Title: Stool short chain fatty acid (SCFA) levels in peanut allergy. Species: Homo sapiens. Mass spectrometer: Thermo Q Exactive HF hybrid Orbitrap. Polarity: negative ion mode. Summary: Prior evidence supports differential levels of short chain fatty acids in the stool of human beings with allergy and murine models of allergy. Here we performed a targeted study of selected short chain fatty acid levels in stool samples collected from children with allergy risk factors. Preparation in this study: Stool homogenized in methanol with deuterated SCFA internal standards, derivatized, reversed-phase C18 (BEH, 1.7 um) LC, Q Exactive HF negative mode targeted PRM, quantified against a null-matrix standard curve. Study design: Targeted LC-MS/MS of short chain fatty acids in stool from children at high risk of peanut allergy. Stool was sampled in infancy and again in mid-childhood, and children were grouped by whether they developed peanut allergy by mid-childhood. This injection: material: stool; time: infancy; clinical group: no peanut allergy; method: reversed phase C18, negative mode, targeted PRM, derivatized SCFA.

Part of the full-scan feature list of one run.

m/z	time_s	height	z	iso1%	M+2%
271.9215	495	2.7e4	-	-	-
293.8854	495	1.9e4	-	-	-
241.8827	495	1.6e4	-	-	-
244.9398	495	8.3e3	-	-	-
197.9228	495	6.6e3	-	-	-
328.8950	495	6.1e3	-	-	-
220.9130	495	6.0e3	-	-	-
182.9208	495	2.5e4	1	17	-
247.9240	495	2.5e4	-	-	-
174.9150	495	2.1e4	-	-	-
187.0972	495	2.0e4	-	-	-
294.9853	495	8.6e3	-	-	-
155.0455	495	7.9e3	-	-	-
210.0406	495	7.8e3	-	-	-
417.9259	495	7.6e3	-	-	-
207.8778	495	6.9e3	-	-	-
239.0151	495	6.5e3	-	-	-
475.8606	495	6.3e3	-	-	-
210.9295	495	5.8e3	-	-	-
168.9233	496	1.6e4	-	-	-
191.9315	496	1.3e4	-	-	-
294.8856	496	1.0e4	-	-	-
355.8559	496	9.7e3	-	-	-
283.9474	496	7.7e3	-	-	-
323.9010	496	7.4e3	-	-	-
366.9314	496	6.8e3	-	-	-
165.0187	496	6.8e3	-	-	-
323.9098	496	5.5e3	-	-	-
488.1547	496	1.7e4	-	-	-
322.1606	496	1.7e4	-	-	-
399.9206	496	1.4e4	-	-	-
445.1125	496	9.5e3	-	-	-
228.9636	496	7.7e3	-	-	-
185.0064	496	7.3e3	-	-	-
174.9153	496	1.9e4	-	-	-
156.8946	496	6.4e3	-	-	-
469.9139	496	6.1e3	-	-	-
375.8787	496	2.3e4	-	-	-
187.9415	496	1.5e4	-	-	-
369.8615	496	1.1e4	-	-	-
334.8812	496	6.7e3	-	-	-
398.8874	496	6.4e3	-	-	-
343.8942	496	6.2e3	-	-	-
377.8446	496	5.9e3	-	-	-
332.9327	496	5.6e3	-	-	-
254.9419	496	5.5e3	-	-	-
163.8967	496	5.3e3	-	-	-
337.8897	497	1.4e4	-	-	-
191.1074	497	8.9e3	-	-	-
389.8924	497	6.9e3	-	-	-
489.8305	497	6.8e3	-	-	-
360.9750	497	6.4e3	-	-	-
318.9527	497	6.2e3	-	-	-
261.8514	497	5.9e3	-	-	-
226.9180	497	1.9e4	-	-	-
184.9183	497	1.6e4	-	-	-
327.9745	497	1.3e4	-	-	-
209.8337	497	1.1e4	-	-	-
154.8978	497	8.4e3	-	-	-
162.8928	497	6.0e3	-	-	-
240.9111	497	2.1e4	-	-	-
227.0926	497	7.3e3	-	-	-
259.9197	497	7.2e3	-	-	-
168.9055	497	5.6e3	-	-	-
166.9262	498	3.4e4	-	-	-
228.1606	498	2.3e4	-	-	-
192.9708	498	5.5e3	-	-	-
199.8991	498	1.1e4	-	-	-
348.8598	498	5.9e3	-	-	-
201.1130	498	1.1e4	-	-	-
325.0949	498	9.0e3	-	-	-
255.9222	498	7.5e3	-	-	-
400.9101	498	6.5e3	-	-	-
227.9667	498	6.1e3	-	-	-
256.9375	498	5.9e3	-	-	-
421.1879	498	5.4e3	-	-	-
327.8975	499	7.7e3	-	-	-
344.1452	499	6.7e3	-	-	-
174.9964	499	2.4e4	-	-	-
235.9908	499	1.7e4	-	-	-
181.0161	499	1.1e4	-	-	-
420.8604	499	7.1e3	-	-	-
243.0108	499	6.5e3	-	-	-
421.8432	499	6.0e3	-	-	-
248.0680	499	2.7e4	-	-	-
343.0902	499	1.0e4	-	-	-
316.0711	499	6.7e3	-	-	-
237.9078	499	6.6e3	-	-	-
207.9844	499	6.6e3	-	-	-
180.8126	499	6.2e3	-	-	-
308.9077	499	6.2e3	-	-	-
208.0726	499	5.7e3	-	-	-
188.9072	499	5.5e3	-	-	-
294.1102	499	5.4e3	-	-	-
363.8765	499	5.3e3	-	-	-
199.8987	500	1.1e4	-	-	-
388.8920	500	9.2e3	-	-	-
430.8624	500	8.0e3	-	-	-
164.8355	500	6.2e3	-	-	-
354.8966	500	6.2e3	-	-	-
343.1185	500	6.1e3	-	-	-
199.0022	500	5.7e3	-	-	-
362.9417	500	6.4e3	-	-	-
387.8767	500	6.3e3	-	-	-
370.1376	500	7.6e3	-	-	-
174.0016	500	7.2e3	-	-	-
242.8761	500	6.3e3	-	-	-
298.1569	501	8.6e3	-	-	-
339.1139	501	6.8e3	-	-	-
302.8997	501	2.2e4	-	-	-
488.8297	501	1.7e4	-	-	-
363.8896	501	7.5e3	-	-	-
392.8703	501	6.1e3	-	-	-
328.8950	501	5.3e3	-	-	-
385.9768	501	1.5e4	-	-	-
256.9210	501	8.6e3	-	-	-
227.9668	501	6.7e3	-	-	-
343.8943	501	5.4e3	-	-	-
361.8730	502	2.4e4	-	-	-
316.8879	502	6.7e3	-	-	-
469.9140	502	6.0e3	-	-	-
174.9141	502	2.2e4	-	-	-
235.8613	502	1.5e4	-	-	-
246.9655	502	1.5e4	-	-	-
377.8446	502	6.0e3	-	-	-
339.9124	503	8.5e3	-	-	-
219.8626	503	7.2e3	-	-	-
458.1442	503	2.1e4	-	-	-
197.9400	503	1.3e4	-	-	-
185.0815	503	1.2e4	-	-	-
324.8828	503	8.3e3	-	-	-
226.9006	503	6.2e3	-	-	-
210.9299	503	5.9e3	-	-	-
230.9000	503	5.7e3	-	-	-
354.1722	503	6.2e3	-	-	-
272.9447	503	5.7e3	-	-	-
379.1942	503	3.1e4	1	17	-
352.1752	503	1.7e4	-	-	-
365.1474	503	7.4e3	-	-	-
187.8733	503	7.2e3	-	-	-
183.9128	503	6.0e3	-	-	-
237.9562	503	5.3e3	-	-	-
215.0098	504	2.0e4	-	-	-
292.9095	504	1.4e4	-	-	-
162.0190	504	1.4e4	-	-	-
171.0658	504	1.3e4	-	-	-
384.1860	504	1.0e4	-	-	-
180.8126	504	7.7e3	-	-	-
430.1916	504	6.7e3	-	-	-
354.8964	504	6.3e3	-	-	-
315.1920	504	1.9e4	-	-	-
368.1662	505	1.6e4	-	-	-
395.9093	505	1.3e4	-	-	-
229.0719	505	6.5e3	-	-	-
259.1556	505	6.0e3	-	-	-
301.0312	505	5.6e3	-	-	-
338.1002	505	2.0e4	-	-	-
322.1606	505	1.5e4	-	-	-
348.8599	505	6.2e3	-	-	-
235.9626	505	5.8e3	-	-	-
269.9066	505	8.2e3	-	-	-
265.8904	506	1.6e4	-	-	-
199.8994	506	1.2e4	-	-	-
180.8126	506	6.6e3	-	-	-
183.9128	506	6.4e3	-	-	-
250.9651	506	1.1e4	-	-	-
318.8756	506	5.4e3	-	-	-
177.9518	506	5.4e3	-	-	-
475.0760	506	1.7e4	-	-	-
439.0995	506	7.8e3	-	-	-
278.9716	506	6.2e3	-	-	-
243.0109	506	5.9e3	-	-	-
415.1021	506	5.7e3	-	-	-
193.9319	506	5.3e3	-	-	-
321.9432	506	9.3e3	-	-	-
204.9368	506	7.5e3	-	-	-
207.9844	506	6.1e3	-	-	-
342.8255	506	5.3e3	-	-	-
174.9965	507	2.2e4	-	-	-
166.9073	507	1.5e4	-	-	-
235.9903	507	1.5e4	-	-	-
305.9181	507	1.5e4	-	-	-
181.0158	507	1.0e4	-	-	-
271.9023	507	6.7e3	-	-	-
363.8702	507	9.7e3	-	-	-
152.9247	507	6.3e3	-	-	-
392.8472	507	5.7e3	-	-	-
156.9869	507	6.2e3	-	-	-
192.9324	507	5.6e3	-	-	-
306.0738	508	3.2e4	1	15	-
339.9123	508	7.7e3	-	-	-
436.0750	508	6.5e3	-	-	-
475.8608	508	5.4e3	-	-	-
368.0871	508	3.0e4	1	19	-
414.0929	508	3.0e4	1	19	-
294.9857	508	9.2e3	-	-	-
384.1323	509	1.4e4	-	-	-
234.0523	509	1.0e4	-	-	-
389.8925	509	6.8e3	-	-	-
423.8437	509	5.9e3	-	-	-
354.8970	509	5.9e3	-	-	-
159.8933	509	5.7e3	-	-	-
261.9145	509	5.4e3	-	-	-
400.9102	509	5.4e3	-	-	-
447.9103	509	6.3e3	-	-	-
278.9716	509	5.4e3	-	-	-
235.8617	509	1.5e4	-	-	-
174.9143	510	2.2e4	-	-	-
310.1607	510	1.9e4	-	-	-
248.8873	510	1.3e4	-	-	-
180.9293	510	1.1e4	-	-	-
168.9055	510	5.7e3	-	-	-
290.8740	510	5.7e3	-	-	-
276.9225	510	5.3e3	-	-	-
401.8831	510	5.8e3	-	-	-
343.1185	510	1.6e4	-	-	-
172.8675	510	7.5e3	-	-	-
375.1295	510	6.4e3	-	-	-
370.1375	511	2.9e4	1	23	-
241.8923	511	6.1e3	-	-	-
294.0739	511	5.3e3	-	-	-
345.1156	511	6.0e3	-	-	-
174.9974	511	2.1e4	-	-	-
235.8635	511	1.2e4	-	-	-
181.0161	511	1.0e4	-	-	-
171.1022	511	1.0e4	-	-	-
482.8783	511	6.0e3	-	-	-
174.9153	511	2.2e4	-	-	-
160.9755	511	1.5e4	-	-	-
462.8797	511	9.0e3	-	-	-
180.8123	511	7.7e3	-	-	-
197.9229	511	7.2e3	-	-	-
292.8709	511	5.9e3	-	-	-
210.9289	511	5.6e3	-	-	-
350.9245	512	9.4e3	-	-	-
295.8823	512	8.4e3	-	-	-
209.9189	512	5.7e3	-	-	-
171.0195	512	5.6e3	-	-	-
192.9708	512	7.0e3	-	-	-
323.9388	512	6.0e3	-	-	-
421.8433	512	5.8e3	-	-	-
174.9138	512	2.0e4	-	-	-
174.9959	512	1.9e4	-	-	-
325.9017	512	1.6e4	-	-	-
301.9348	512	8.3e3	-	-	-
339.9109	512	7.3e3	-	-	-
198.9224	512	6.9e3	-	-	-
300.9197	512	5.7e3	-	-	-
207.9187	513	1.3e4	-	-	-
220.9129	513	7.3e3	-	-	-
290.9497	513	5.9e3	-	-	-
366.9314	513	6.6e3	-	-	-
356.9415	514	6.2e3	-	-	-
243.0107	514	6.0e3	-	-	-
307.8566	514	2.3e4	-	-	-
174.9965	514	2.2e4	-	-	-
181.0157	514	1.1e4	-	-	-
207.9841	514	6.6e3	-	-	-
423.8439	514	5.3e3	-	-	-
160.8414	515	1.3e4	-	-	-
194.9664	515	6.2e3	-	-	-
255.8225	515	5.6e3	-	-	-
348.8598	515	6.0e3	-	-	-
170.8704	515	1.3e4	-	-	-
215.0098	515	2.4e4	-	-	-
168.0021	515	1.1e4	-	-	-
463.1232	515	1.0e4	-	-	-
171.0195	515	5.8e3	-	-	-
213.1132	516	1.0e4	-	-	-
384.8633	516	7.3e3	-	-	-
229.8744	516	1.1e4	-	-	-
174.0016	516	7.5e3	-	-	-
226.9004	516	7.0e3	-	-	-
256.9375	516	6.1e3	-	-	-
400.9100	516	5.5e3	-	-	-
342.8255	516	6.1e3	-	-	-
174.9138	517	2.0e4	-	-	-
180.8128	517	6.8e3	-	-	-
276.9227	517	5.7e3	-	-	-
339.8852	517	1.3e4	-	-	-
199.8986	517	1.0e4	-	-	-
234.9344	517	9.1e3	-	-	-
183.9128	517	7.6e3	-	-	-
163.8968	517	6.7e3	-	-	-
240.9032	517	5.5e3	-	-	-
368.8903	518	2.7e4	-	-	-
456.1283	518	1.8e4	-	-	-
235.9904	518	1.6e4	-	-	-
339.9124	518	1.0e4	-	-	-
199.0586	518	6.3e3	-	-	-
345.8649	518	5.6e3	-	-	-
289.8908	518	5.6e3	-	-	-
163.0395	518	5.5e3	-	-	-
237.9078	518	5.5e3	-	-	-
301.0311	518	5.5e3	-	-	-
222.0521	518	9.9e3	-	-	-
377.8446	518	6.9e3	-	-	-
393.1725	518	5.4e3	-	-	-
485.9952	518	1.7e4	-	-	-
174.9156	518	1.5e4	-	-	-
235.8637	518	1.1e4	-	-	-
267.8872	518	7.3e3	-	-	-
261.8514	518	7.2e3	-	-	-
180.9307	518	7.1e3	-	-	-
477.0765	518	6.6e3	-	-	-
492.8066	518	6.2e3	-	-	-
420.8604	518	5.9e3	-	-	-
483.8549	518	5.6e3	-	-	-
366.9315	518	5.3e3	-	-	-
483.9976	519	2.3e4	-	-	-
467.0329	519	1.6e4	-	-	-
491.0711	519	1.3e4	-	-	-
162.8928	519	6.7e3	-	-	-
488.0064	519	6.5e3	-	-	-
487.0317	519	6.1e3	-	-	-
168.9056	519	6.1e3	-	-	-
171.0195	519	5.9e3	-	-	-
447.2223	519	1.7e4	-	-	-
485.0743	519	9.9e3	-	-	-
447.0628	519	8.4e3	-	-	-
322.9049	519	6.5e3	-	-	-
489.0322	519	5.8e3	-	-	-
472.0843	519	1.5e4	-	-	-
159.0656	519	1.0e4	-	-	-
469.0309	519	9.9e3	-	-	-
441.0786	519	9.0e3	-	-	-
389.8925	519	8.4e3	-	-	-
162.9819	519	7.2e3	-	-	-
324.9432	519	6.8e3	-	-	-
469.9139	519	6.8e3	-	-	-
471.0591	519	6.7e3	-	-	-
409.0679	519	5.5e3	-	-	-
354.8964	519	5.5e3	-	-	-
370.8873	520	1.3e4	-	-	-
201.9322	520	1.0e4	-	-	-
309.8706	520	8.1e3	-	-	-
378.1483	520	7.2e3	-	-	-
472.1233	520	5.9e3	-	-	-
190.8881	520	5.4e3	-	-	-
487.0035	520	3.1e4	-	-	-
445.0656	520	2.4e4	-	-	-
374.0944	520	2.0e4	-	-	-
346.1375	520	1.1e4	-	-	-
234.0523	520	9.2e3	-	-	-
471.1392	520	7.8e3	-	-	-
425.0891	520	7.8e3	-	-	-
265.9111	520	6.1e3	-	-	-
436.0869	520	5.6e3	-	-	-
380.2380	520	2.0e4	-	-	-
482.8784	520	5.5e3	-	-	-
215.1288	520	5.8e3	-	-	-
224.9214	521	1.6e4	-	-	-
307.1418	521	5.6e3	-	-	-
321.9045	521	9.0e3	-	-	-
183.9128	521	6.9e3	-	-	-
189.0529	521	5.6e3	-	-	-
241.1326	521	9.1e3	-	-	-
152.9248	521	5.9e3	-	-	-
215.0098	522	2.3e4	-	-	-
367.9072	522	1.1e4	-	-	-
485.1050	522	7.1e3	-	-	-
173.1179	522	6.7e3	-	-	-
257.8196	522	6.7e3	-	-	-
169.0501	522	6.1e3	-	-	-
420.8421	522	3.0e4	-	-	-
463.8969	522	7.2e3	-	-	-
438.8748	522	7.1e3	-	-	-
225.9157	522	6.9e3	-	-	-
174.9142	523	2.1e4	-	-	-
235.8615	523	1.6e4	-	-	-
435.8949	523	6.7e3	-	-	-
363.8895	523	5.5e3	-	-	-
433.8376	523	5.3e3	-	-	-
312.9359	523	9.0e3	-	-	-
471.2433	524	2.2e4	1	24	-
198.0930	524	1.6e4	-	-	-
392.8703	524	6.2e3	-	-	-
379.9226	524	1.1e4	1	27	-
211.0975	524	9.8e3	-	-	-
316.8751	524	9.1e3	-	-	-
264.9098	524	5.8e3	-	-	-
222.8860	524	5.3e3	-	-	-
362.8764	524	2.0e4	-	-	-
196.9437	524	5.8e3	-	-	-
199.8992	525	9.9e3	-	-	-
267.8485	525	9.1e3	-	-	-
193.9264	525	8.9e3	-	-	-
488.1007	525	7.1e3	-	-	-
198.9224	525	6.4e3	-	-	-
475.8607	525	6.2e3	-	-	-
226.8997	525	6.0e3	-	-	-
155.8735	525	5.9e3	-	-	-
443.8319	525	5.9e3	-	-	-
280.0944	525	6.8e3	-	-	-
362.9418	525	6.2e3	-	-	-
366.9315	525	5.5e3	-	-	-
187.8733	525	7.9e3	-	-	-
162.8384	526	1.2e4	-	-	-
348.8599	527	6.9e3	-	-	-
210.9370	527	8.3e3	-	-	-
